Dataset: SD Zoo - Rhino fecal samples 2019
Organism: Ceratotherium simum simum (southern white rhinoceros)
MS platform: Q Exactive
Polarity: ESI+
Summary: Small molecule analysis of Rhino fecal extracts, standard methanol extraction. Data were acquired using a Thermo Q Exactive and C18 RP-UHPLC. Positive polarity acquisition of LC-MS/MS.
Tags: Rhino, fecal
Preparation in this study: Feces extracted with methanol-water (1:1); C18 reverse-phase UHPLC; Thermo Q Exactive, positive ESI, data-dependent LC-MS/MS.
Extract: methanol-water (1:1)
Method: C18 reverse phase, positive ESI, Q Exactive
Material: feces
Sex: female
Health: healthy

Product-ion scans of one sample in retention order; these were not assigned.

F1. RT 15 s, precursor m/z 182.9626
- other peaks (below 15%): 123.092; 114.893; 106.138; 101.009; 157.034; 85.116
- main peaks (above 15% of base peak): 134.999; 162.994; 153.010; 158.972; 176.983; 161.029; 160.045; 143.019; 136.001; 119.019; 142.035; 172.977; 116.989

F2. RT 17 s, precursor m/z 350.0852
- other peaks (below 15%): 180.904; 230.048; 96.922; 112.896; 159.005; 260.052; 188.111; 212.041; 99.972; 90.107
- main peaks (above 15% of base peak): 350.085; 187.108

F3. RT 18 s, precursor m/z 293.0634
- other peaks (below 15%): 220.965; 143.019; 177.000; 180.904; 226.072; 81.034; 161.030; 202.958; 84.045; 70.066; 113.071; 245.115; 274.092; 132.066; 209.129; 97.029; 144.065
- main peaks (above 15% of base peak): 293.063; 215.103; 275.124; 161.995; 257.113

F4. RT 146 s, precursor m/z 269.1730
- other peaks (below 15%): 114.950; 57.934; 64.039
- main peaks (above 15% of base peak): 269.173

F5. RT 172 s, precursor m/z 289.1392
- other peaks (below 15%): 62.982; 90.977; 61.065
- main peaks (above 15% of base peak): 289.139

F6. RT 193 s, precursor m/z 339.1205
- other peaks (below 15%): 209.079
- main peaks (above 15% of base peak): 339.121

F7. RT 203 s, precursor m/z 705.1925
- other peaks (below 15%): 376.086; 295.096
- main peaks (above 15% of base peak): 375.082; 331.093

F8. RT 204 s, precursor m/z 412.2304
- other peaks (below 15%): 166.084; 350.231; 269.137; 175.861; 399.650; 73.901; 142.110; 82.112
- main peaks (above 15% of base peak): 412.232

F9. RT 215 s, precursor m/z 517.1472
- other peaks (below 15%): 473.156; 449.443; 205.219; 65.977
- main peaks (above 15% of base peak): 517.147

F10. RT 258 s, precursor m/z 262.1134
- other peaks (below 15%): 134.954
- main peaks (above 15% of base peak): 262.113; 233.157; 64.978

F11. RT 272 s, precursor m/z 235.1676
- other peaks (below 15%): 84.960; 217.159; 119.085; 133.102; 81.070; 147.117; 105.070; 190.051; 67.054; 93.069; 107.085; 121.101; 217.197; 95.085; 181.047; 189.164; 194.975
- main peaks (above 15% of base peak): 235.167; 189.043; 171.033

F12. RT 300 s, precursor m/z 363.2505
- other peaks (below 15%): 229.176; 64.033; 101.868; 63.003
- main peaks (above 15% of base peak): 363.251

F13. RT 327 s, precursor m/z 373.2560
- other peaks (below 15%): 289.252; 256.067; 67.035
- main peaks (above 15% of base peak): 373.257; 254.248

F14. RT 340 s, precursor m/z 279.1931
- other peaks (below 15%): 80.948; 81.070; 109.101; 95.085; 151.882; 51.925; 87.933
- main peaks (above 15% of base peak): 279.193

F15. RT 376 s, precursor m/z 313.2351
- other peaks (below 15%): 57.070; 278.082; 71.086; 219.054; 69.070; 55.055; 57.034; 50.906
- main peaks (above 15% of base peak): 313.236; 95.086

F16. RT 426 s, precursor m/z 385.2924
- other peaks (below 15%): 123.042; 95.085; 121.100; 137.058; 81.070; 118.139; 73.999
- main peaks (above 15% of base peak): 385.293

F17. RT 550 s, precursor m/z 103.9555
- other peaks (below 15%): 63.070
- main peaks (above 15% of base peak): 62.930; 58.066

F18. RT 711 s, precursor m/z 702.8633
- other peaks (below 15%): 362.928; 134.109; 275.325; 286.741
- main peaks (above 15% of base peak): 226.952; 158.964; 90.977
